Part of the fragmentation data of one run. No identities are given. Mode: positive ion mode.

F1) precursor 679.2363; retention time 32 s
365.1365; 999 / 337.1045; 552 / 366.1398; 245 / 338.1057; 237

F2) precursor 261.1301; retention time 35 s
129.0648; 999 / 214.0363; 739 / 233.0651; 579 / 190.9395; 559 / 247.0249; 539 / 179.0247; 519 / 243.1171; 519 / 224.1607; 500 / 190.1336; 479 / 123.0794; 459 / 197.0432; 439 / 241.0855; 439 / 243.1374; 439 / 213.9888; 399 / 225.0034; 399 / 215.0257; 380 / 138.0518; 360

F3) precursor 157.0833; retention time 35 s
157.0821; 999 / 133.0719; 122 / 133.0501; 78 / 114.0524; 72 / 97.0702; 69 / 84.0455; 67 / 132.0231; 60 / 111.0403; 58 / 134.0412; 58 / 106.9936; 53 / 124.0137; 51 / 124.9956; 46 / 141.0906; 42

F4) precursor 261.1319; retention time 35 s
242.1510; 999 / 140.0477; 829 / 148.9804; 765 / 129.0688; 701 / 215.0609; 701 / 189.0175; 659 / 243.1359; 638 / 247.0871; 638 / 166.0823; 595 / 215.0246; 532 / 205.0648; 510 / 109.1005; 489 / 200.0612; 489 / 132.1064; 468 / 216.0161; 468 / 218.9996; 468 / 212.1076; 447 / 214.0979; 447

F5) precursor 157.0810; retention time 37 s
157.0822; 999 / 125.0007; 117 / 106.9928; 110 / 153.9521; 87 / 154.0483; 70 / 116.0089; 54 / 139.0401; 45 / 148.0232; 45 / 141.0911; 42 / 139.0723; 40 / 150.9834; 40 / 134.0594; 37 / 126.0035; 30

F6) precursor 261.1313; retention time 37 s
261.1288; 999 / 225.9854; 115 / 149.0245; 112 / 113.0830; 87 / 143.1115; 87 / 191.0533; 87 / 197.1318; 87 / 240.0546; 81 / 84.0451; 78 / 110.0732; 78 / 225.1291; 78 / 174.0112; 74 / 132.1020; 71 / 209.1483; 68 / 238.9506; 68 / 129.0601; 62 / 227.0358; 62 / 96.0387; 59

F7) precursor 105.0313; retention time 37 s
105.0325; 999 / 103.0527; 71 / 95.0473; 45

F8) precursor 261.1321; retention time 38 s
178.0680; 999 / 135.0388; 977 / 242.9910; 786 / 116.0117; 765 / 214.0958; 616 / 179.1060; 574 / 144.1014; 510 / 177.0536; 510 / 243.1366; 510 / 149.0538; 467 / 158.0916; 467 / 217.0384; 467 / 242.1107; 467 / 251.0771; 467 / 84.0442; 446 / 198.0707; 425 / 201.0793; 425 / 85.0234; 404

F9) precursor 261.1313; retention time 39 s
105.0327; 999 / 214.1269; 680 / 214.1095; 569 / 208.8987; 472 / 85.0848; 416 / 198.1316; 416 / 132.1023; 388 / 243.1060; 388 / 243.1352; 388 / 177.0880; 375 / 110.9755; 361 / 235.0536; 347 / 85.0447; 319 / 167.0246; 319 / 167.1228; 319 / 215.0295; 319 / 195.0503; 305 / 196.9961; 305

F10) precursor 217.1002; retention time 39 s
105.0325; 999 / 215.0222; 846 / 179.0016; 466 / 197.0135; 398 / 204.1022; 254 / 160.9894; 237 / 81.0511; 229 / 183.0151; 229 / 199.1092; 220 / 126.9728; 212 / 209.0642; 212 / 106.0606; 195 / 189.0375; 195 / 161.9593; 186 / 128.9864; 178 / 154.9890; 178 / 191.0517; 169 / 137.0204; 161

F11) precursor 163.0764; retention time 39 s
163.0748; 999 / 105.0308; 807 / 136.1682; 104 / 152.0173; 77 / 139.9841; 67 / 158.0190; 67 / 105.0106; 64 / 117.9794; 64 / 84.9589; 59 / 134.0617; 53 / 138.9458; 53 / 126.9619; 51

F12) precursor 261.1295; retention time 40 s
261.1295; 999 / 242.1356; 50 / 200.0969; 48 / 214.1005; 48 / 225.1214; 48 / 147.1214; 46 / 232.1101; 46 / 197.1269; 45 / 214.1287; 43 / 105.0318; 41 / 154.0023; 41 / 199.1279; 39 / 215.0576; 39 / 243.0550; 39 / 243.1436; 39 / 237.0338; 37 / 86.0914; 35 / 150.0518; 35

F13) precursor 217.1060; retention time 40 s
217.1024; 999 / 105.0305; 298 / 204.0499; 174 / 215.0228; 85 / 133.9737; 72 / 178.9945; 72 / 203.9539; 70 / 197.0156; 66 / 136.0296; 64 / 157.0517; 64 / 190.9715; 60 / 195.0494; 60 / 206.9339; 49 / 179.9944; 40 / 175.9459; 38 / 210.9886; 34

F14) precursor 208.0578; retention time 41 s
162.0558; 999 / 208.0611; 309 / 144.0396; 289 / 190.0498; 232 / 163.0566; 129 / 156.9710; 112 / 168.8568; 103 / 166.0843; 92 / 191.0587; 92 / 108.0667; 86 / 144.0870; 86 / 95.0452; 80 / 134.0559; 80 / 121.0976; 74 / 197.0112; 72 / 156.1046; 66 / 105.0321; 63 / 77.0344; 57

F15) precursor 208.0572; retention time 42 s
162.0525; 999 / 190.0501; 307 / 144.0436; 108 / 147.9899; 91 / 178.9972; 77 / 163.0636; 75 / 195.1305; 71 / 105.0296; 69 / 173.0445; 62 / 163.1145; 57 / 197.0013; 53 / 186.9593; 51 / 166.0548; 49 / 133.0514; 46 / 154.9853; 46 / 106.0312; 44 / 204.0401; 44 / 160.9878; 42

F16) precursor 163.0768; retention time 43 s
163.0744; 999 / 105.0328; 719 / 144.0434; 127 / 106.0307; 97 / 131.9644; 94 / 125.0346; 85 / 146.0569; 81 / 149.0276; 81 / 148.0399; 78 / 80.9428; 66 / 117.0544; 54

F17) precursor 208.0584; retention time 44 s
162.0551; 999 / 190.0490; 215 / 163.0546; 62 / 144.0434; 58 / 145.0458; 51 / 153.0299; 42 / 111.1023; 41 / 202.9627; 41

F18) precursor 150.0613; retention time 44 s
105.0315; 999 / 150.0606; 469 / 132.0074; 86 / 121.9944; 81 / 136.0505; 68 / 137.0246; 68 / 95.0491; 63 / 126.9910; 57 / 146.0274; 55 / 128.0191; 47

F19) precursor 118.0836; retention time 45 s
118.0849; 999 / 117.9658; 108 / 118.1179; 51

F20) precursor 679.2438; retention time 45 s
365.1350; 999 / 337.1021; 386 / 366.1410; 204 / 338.1082; 48

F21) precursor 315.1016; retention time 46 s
149.0587; 999 / 105.0320; 134 / 150.0625; 115

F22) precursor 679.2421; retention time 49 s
365.1346; 999 / 337.1045; 515 / 366.1382; 225 / 367.1409; 64 / 338.1180; 51 / 365.0829; 44

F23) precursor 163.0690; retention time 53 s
105.0303; 999 / 143.9987; 220 / 106.0383; 213 / 131.9748; 213 / 139.0594; 206 / 104.0589; 120

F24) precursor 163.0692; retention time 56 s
105.0313; 999 / 139.9792; 225 / 123.0029; 131 / 137.0106; 113 / 95.0451; 99 / 137.0540; 81

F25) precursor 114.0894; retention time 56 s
114.0901; 999 / 90.9452; 174 / 100.9432; 72 / 79.0541; 35 / 108.9529; 32

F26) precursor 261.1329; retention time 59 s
261.1302; 999 / 245.2284; 80 / 130.9998; 67 / 259.0935; 67 / 190.0183; 64 / 169.0864; 59 / 187.0399; 56 / 125.0962; 51 / 184.9534; 49 / 215.0824; 49 / 218.0562; 49 / 225.1215; 49 / 131.0840; 46 / 152.9322; 41 / 205.0349; 41

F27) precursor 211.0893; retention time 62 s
149.0595; 999 / 105.0313; 327 / 150.0686; 152 / 204.9792; 90 / 211.0932; 78 / 160.0457; 62 / 157.9902; 52 / 166.0090; 50 / 181.0358; 48 / 96.0876; 46 / 148.9539; 42 / 192.1420; 42 / 209.0481; 42

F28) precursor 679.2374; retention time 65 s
365.1338; 999 / 337.1055; 360 / 366.1373; 200 / 338.1119; 82 / 367.1366; 67

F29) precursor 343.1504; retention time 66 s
163.0739; 999 / 105.0316; 223 / 164.0773; 155

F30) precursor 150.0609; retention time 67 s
105.0334; 999 / 150.0615; 650 / 106.0363; 402 / 138.0261; 106 / 117.9523; 98 / 95.0480; 86 / 119.0493; 81 / 125.0179; 81 / 126.9601; 75 / 84.9550; 70 / 80.9909; 64 / 123.0761; 59 / 128.0200; 59 / 133.0800; 53

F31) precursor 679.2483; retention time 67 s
365.1356; 999 / 337.1027; 366 / 366.1367; 262 / 338.1029; 62 / 367.1462; 51

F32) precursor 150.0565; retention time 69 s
105.0323; 999 / 106.0351; 142 / 132.0045; 88 / 81.9339; 69 / 77.0380; 64 / 137.0227; 61 / 104.0043; 59 / 128.0177; 56 / 121.0300; 44

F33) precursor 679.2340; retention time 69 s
365.1343; 999 / 337.1063; 635 / 366.1385; 306 / 365.0935; 123 / 338.1107; 115

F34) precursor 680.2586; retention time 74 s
365.1347; 999 / 337.1026; 509 / 366.1394; 266 / 338.1105; 130

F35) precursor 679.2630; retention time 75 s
365.1346; 999 / 337.1035; 573 / 366.1375; 206 / 338.1053; 99 / 337.0663; 64

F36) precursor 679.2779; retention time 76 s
365.1341; 999 / 337.1041; 584 / 366.1386; 238 / 338.1051; 150 / 365.0901; 58 / 365.0613; 51 / 367.1485; 50 / 365.1938; 45

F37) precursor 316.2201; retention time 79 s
149.0583; 999 / 105.0319; 120 / 150.0617; 110

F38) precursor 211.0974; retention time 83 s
149.0592; 999 / 105.0322; 475 / 150.0616; 160 / 200.0482; 90 / 126.0625; 65 / 109.0639; 63 / 143.9867; 61 / 188.9187; 61 / 189.0045; 61 / 184.9293; 58 / 134.0099; 56 / 142.9979; 56 / 123.0364; 53 / 186.9698; 53 / 155.0551; 51 / 188.9635; 49 / 110.0571; 46 / 123.1059; 46

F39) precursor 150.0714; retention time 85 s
105.0328; 999 / 118.0471; 134 / 84.9581; 130 / 105.0663; 130 / 134.9776; 123 / 112.0267; 119 / 106.0347; 101 / 96.0513; 89 / 129.9803; 89 / 95.0482; 82 / 107.0453; 67

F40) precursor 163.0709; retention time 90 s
163.0735; 999 / 105.0313; 396 / 150.5629; 120 / 77.0355; 114 / 151.5307; 95 / 153.2616; 45

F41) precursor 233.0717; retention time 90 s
209.0631; 999 / 105.0305; 634 / 105.0050; 560 / 165.0555; 487 / 131.9720; 451 / 197.0237; 414 / 208.1108; 390 / 180.8263; 366 / 198.0438; 366 / 173.0878; 353 / 191.0998; 329 / 158.1205; 317 / 163.0148; 317 / 218.0649; 317 / 194.9426; 292 / 215.0213; 292 / 223.0434; 280 / 156.0710; 256

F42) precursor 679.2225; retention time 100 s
365.1343; 999 / 337.1039; 553 / 366.1397; 226 / 338.1010; 103 / 337.0461; 61

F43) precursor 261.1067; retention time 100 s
261.1103; 999 / 209.9677; 105 / 237.9393; 105 / 245.0677; 92 / 190.9988; 85 / 233.2063; 85 / 105.0429; 82 / 228.7488; 79 / 183.1325; 72 / 127.0951; 69 / 242.1721; 62 / 170.0340; 59 / 198.0196; 59 / 203.0599; 59 / 145.0739; 52

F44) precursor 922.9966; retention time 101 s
923.0096; 999 / 789.9849; 634 / 677.9725; 463 / 247.9308; 177 / 565.9617; 163 / 453.9485; 162 / 321.9279; 150 / 790.9903; 99 / 248.9163; 83 / 678.9872; 75 / 250.9081; 71 / 433.9396; 69 / 451.9510; 64 / 341.9371; 58 / 545.9592; 58 / 566.9458; 57 / 245.9377; 56 / 657.9685; 56

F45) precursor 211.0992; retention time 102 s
149.0596; 999 / 105.0319; 302 / 150.0591; 131 / 123.0434; 64 / 193.0888; 49

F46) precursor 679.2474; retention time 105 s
365.1357; 999 / 337.1051; 361 / 366.1375; 204 / 338.1068; 111

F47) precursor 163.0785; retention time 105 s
105.0327; 999 / 139.0417; 247 / 77.0384; 161 / 139.9767; 134 / 117.0498; 129 / 144.9846; 118 / 100.9875; 86

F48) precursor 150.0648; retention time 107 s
105.0325; 999 / 150.0617; 539 / 80.9921; 124 / 132.0032; 90 / 131.9770; 81 / 144.0621; 71 / 106.0331; 67 / 77.0377; 60 / 137.9981; 58 / 84.9601; 46

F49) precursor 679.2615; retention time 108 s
365.1372; 999 / 337.1062; 567 / 366.1383; 250 / 338.1039; 107

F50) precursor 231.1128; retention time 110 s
158.0944; 999 / 231.1089; 550 / 214.0815; 225 / 143.0724; 185 / 157.0870; 180 / 105.0320; 160 / 172.0724; 104 / 130.0622; 98 / 169.0843; 88 / 197.0081; 88 / 168.0801; 86 / 145.0733; 84 / 215.0226; 74 / 143.0358; 70 / 197.0346; 60 / 223.9423; 60 / 153.0486; 58 / 188.0683; 58

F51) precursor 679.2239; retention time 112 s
365.1352; 999 / 337.1052; 679 / 366.1385; 281 / 338.1088; 177

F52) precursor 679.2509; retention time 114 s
365.1359; 999 / 337.1044; 445 / 366.1376; 214 / 338.1081; 106 / 367.1427; 42

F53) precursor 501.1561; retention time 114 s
501.1619; 999 / 137.0584; 233 / 293.0343; 128 / 315.0218; 128 / 331.8594; 128 / 221.0598; 118 / 223.0697; 118 / 352.9994; 118 / 283.1891; 115 / 449.8078; 105 / 499.1632; 105 / 105.0313; 102 / 168.0894; 95 / 244.0567; 95 / 131.0462; 92 / 302.8185; 89 / 175.0584; 85 / 249.0057; 82

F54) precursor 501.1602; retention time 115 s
501.1617; 999 / 499.1577; 106 / 317.0829; 96 / 137.0592; 84 / 287.0135; 80 / 302.1347; 77 / 400.0883; 67 / 211.0790; 65 / 267.1252; 63 / 283.0222; 63 / 364.1131; 63 / 270.2900; 55 / 286.0725; 55 / 369.1057; 55 / 196.1227; 53 / 149.0600; 51 / 242.1446; 51 / 330.8464; 51

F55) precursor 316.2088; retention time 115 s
149.0585; 999 / 316.2093; 134 / 150.0607; 124 / 102.0890; 67

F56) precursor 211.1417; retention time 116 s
149.0570; 999 / 105.0314; 504 / 193.1377; 214 / 211.1417; 205 / 150.0609; 138 / 163.0258; 81 / 128.9854; 78 / 149.0255; 78 / 174.0332; 71 / 123.0434; 55 / 106.0354; 51 / 181.0849; 51 / 195.1018; 48 / 177.0519; 46 / 95.0477; 44 / 119.0815; 41 / 177.1350; 41 / 181.0382; 41

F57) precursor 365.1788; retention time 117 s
365.1737; 999 / 363.1602; 285 / 347.1672; 244 / 185.0746; 231 / 247.1057; 172 / 284.0926; 163 / 181.0545; 154 / 303.1228; 154 / 296.1035; 149 / 123.0448; 140 / 149.0531; 136 / 195.0772; 131 / 215.0217; 131 / 141.8752; 122 / 302.7914; 122 / 99.1138; 118 / 251.0398; 113 / 347.1034; 113

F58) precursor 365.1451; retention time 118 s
347.1678; 999 / 163.0706; 772 / 363.1561; 742 / 282.0784; 484 / 362.6706; 484 / 215.0611; 469 / 125.0581; 454 / 206.0965; 454 / 278.0682; 424 / 286.0724; 409 / 300.8758; 409 / 182.0655; 394 / 267.0986; 394 / 282.0197; 394 / 225.0402; 378 / 271.8630; 378 / 187.1331; 363 / 115.0363; 348

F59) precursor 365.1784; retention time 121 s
365.1776; 999 / 347.1643; 671 / 167.0695; 385 / 105.0344; 245 / 155.0695; 158 / 343.1229; 132 / 349.0703; 132 / 117.0927; 128 / 247.0451; 128 / 283.0909; 128 / 349.1802; 128 / 353.1045; 128 / 363.1676; 128 / 195.0632; 121 / 229.1342; 121 / 177.0127; 117 / 189.0387; 106 / 297.0842; 102

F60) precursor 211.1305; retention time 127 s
149.0586; 999 / 105.0320; 370 / 169.1214; 226 / 150.0628; 204 / 211.1330; 122 / 153.0886; 86 / 99.0413; 78 / 169.0378; 58 / 201.1218; 57 / 194.1329; 51 / 179.9810; 49 / 95.0468; 47 / 166.0849; 47 / 167.0468; 47 / 188.9218; 46 / 193.1098; 46 / 106.0365; 44 / 195.0614; 40

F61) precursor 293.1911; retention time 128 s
293.1916; 999 / 102.0894; 498 / 202.1057; 485 / 193.1379; 299 / 123.1170; 267 / 291.1503; 138 / 228.1196; 132 / 269.0410; 122 / 285.0623; 119 / 145.0462; 103 / 206.1198; 96 / 209.1232; 96 / 123.0461; 93 / 166.1436; 90 / 125.1080; 80 / 179.0388; 80 / 250.0768; 80 / 125.9758; 77

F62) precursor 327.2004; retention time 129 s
133.0856; 999 / 327.2032; 594 / 89.0576; 541 / 177.1086; 228 / 325.1964; 150 / 313.1284; 147 / 90.0614; 103 / 221.1497; 97 / 258.0640; 97 / 224.9855; 89 / 304.0547; 83 / 226.0667; 80 / 87.0411; 78 / 297.1140; 78 / 149.0551; 75 / 196.1023; 75 / 325.0004; 75 / 248.8921; 72

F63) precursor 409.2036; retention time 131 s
409.2047; 999 / 391.1889; 154 / 195.0517; 92 / 125.0503; 89 / 324.0998; 81 / 392.1934; 81 / 376.1393; 78 / 154.9389; 75 / 211.9774; 75 / 253.9665; 73 / 361.9892; 73 / 215.0708; 70 / 353.0972; 67 / 379.3151; 67 / 258.0575; 65 / 351.6746; 65 / 191.0258; 62 / 407.0468; 62

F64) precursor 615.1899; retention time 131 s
337.1051; 999 / 338.1100; 288 / 301.0759; 139

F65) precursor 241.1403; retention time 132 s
241.1422; 999 / 200.0357; 126 / 221.1162; 123 / 235.0625; 110 / 159.0455; 106 / 117.0695; 103 / 170.9108; 103 / 181.9418; 103 / 195.0152; 103 / 164.0527; 93 / 197.1124; 90 / 165.0767; 86 / 223.1388; 86 / 195.0991; 83 / 206.1585; 83 / 216.9632; 83 / 111.0427; 80 / 136.9642; 80

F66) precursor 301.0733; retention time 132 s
301.0754; 999 / 193.1340; 170 / 123.1185; 121 / 102.0890; 107 / 245.1033; 100 / 198.1516; 94 / 208.0490; 87 / 234.0684; 87 / 194.0816; 84 / 248.0383; 84 / 123.0777; 76 / 146.0871; 73 / 145.0874; 71 / 178.0459; 71 / 205.0782; 71 / 225.0462; 71 / 265.1745; 71 / 299.1548; 71

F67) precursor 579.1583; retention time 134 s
301.0714; 999 / 337.1066; 201 / 338.1140; 179 / 365.1313; 173 / 302.0775; 161 / 366.1382; 137 / 303.0730; 92 / 267.1542; 91 / 300.1546; 73 / 305.0619; 64 / 310.0391; 63 / 576.1328; 58 / 303.1095; 55 / 554.1357; 52 / 263.1315; 49 / 279.0978; 48 / 458.1673; 46 / 482.1249; 45

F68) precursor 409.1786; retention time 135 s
407.1869; 999 / 268.0786; 452 / 391.1902; 417 / 217.0777; 342 / 229.1314; 335 / 377.1957; 328 / 368.9813; 315 / 269.0653; 253 / 189.0919; 246 / 219.0993; 246 / 240.0167; 240 / 155.1105; 233 / 296.0402; 233 / 139.0802; 226 / 339.0922; 219 / 357.2400; 219 / 391.1597; 219 / 259.0659; 205

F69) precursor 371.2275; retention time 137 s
371.2221; 999 / 89.0573; 783 / 133.0846; 656 / 177.1147; 313 / 283.1729; 215 / 178.1160; 173 / 313.0755; 127 / 358.8557; 127 / 253.0549; 121 / 277.1009; 118 / 228.0630; 114 / 158.9480; 108 / 209.0324; 101 / 292.0548; 101 / 163.0776; 98 / 290.1070; 98 / 327.1881; 98 / 177.0811; 91

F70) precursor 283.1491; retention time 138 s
283.1512; 999 / 172.0587; 254 / 123.0445; 137 / 105.0351; 88 / 267.0544; 86 / 207.1847; 76 / 124.0877; 72 / 259.0502; 72 / 281.1332; 72 / 143.0820; 66 / 192.0868; 62 / 225.0676; 62 / 257.9903; 62 / 117.0019; 60 / 127.1059; 60 / 81.0427; 59 / 261.0836; 59 / 243.1179; 57

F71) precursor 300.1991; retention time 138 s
300.1989; 999 / 193.1389; 576 / 250.1546; 231 / 202.1054; 220 / 123.1157; 201 / 230.1376; 130 / 145.0459; 123 / 205.1003; 95 / 176.0180; 92 / 281.2701; 88 / 133.0669; 86 / 238.0606; 86 / 232.1394; 79 / 123.0761; 76 / 215.0239; 76 / 159.0655; 74 / 169.0906; 74 / 181.0889; 74

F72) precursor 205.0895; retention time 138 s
205.0906; 999 / 183.0786; 200 / 105.0331; 151 / 161.0653; 103 / 123.1407; 74 / 150.0617; 62 / 181.0641; 52 / 126.0114; 49 / 179.0040; 47 / 151.1104; 43 / 187.0993; 43 / 190.0765; 39 / 163.0210; 34 / 150.9807; 31 / 154.9788; 31 / 181.0364; 31

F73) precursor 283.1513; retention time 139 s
283.1506; 999 / 265.1409; 147 / 243.2332; 47 / 281.1417; 47 / 164.0226; 43 / 163.0739; 39 / 143.0900; 38 / 223.1046; 36 / 281.1754; 34 / 97.1028; 33 / 231.0773; 33 / 178.9997; 32 / 252.1100; 30 / 209.1201; 29 / 243.1109; 29 / 254.0558; 29 / 261.9848; 29 / 207.0717; 28

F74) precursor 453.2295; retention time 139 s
453.2315; 999 / 435.2156; 334 / 451.0407; 100 / 433.1293; 82 / 451.2166; 80 / 409.1667; 72 / 297.0703; 67 / 167.0754; 65 / 398.0272; 59 / 169.0836; 54 / 175.1019; 54 / 268.1060; 52 / 310.1668; 52 / 400.0117; 52 / 160.9919; 48 / 321.1328; 48 / 409.1189; 48 / 410.2734; 48

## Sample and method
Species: Homo sapiens
Acquired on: maXis
Preparation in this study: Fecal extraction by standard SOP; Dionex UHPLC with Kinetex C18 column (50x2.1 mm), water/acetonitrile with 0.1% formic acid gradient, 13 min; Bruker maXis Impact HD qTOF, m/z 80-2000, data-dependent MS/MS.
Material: feces
Project: Danone fermentation study
Repository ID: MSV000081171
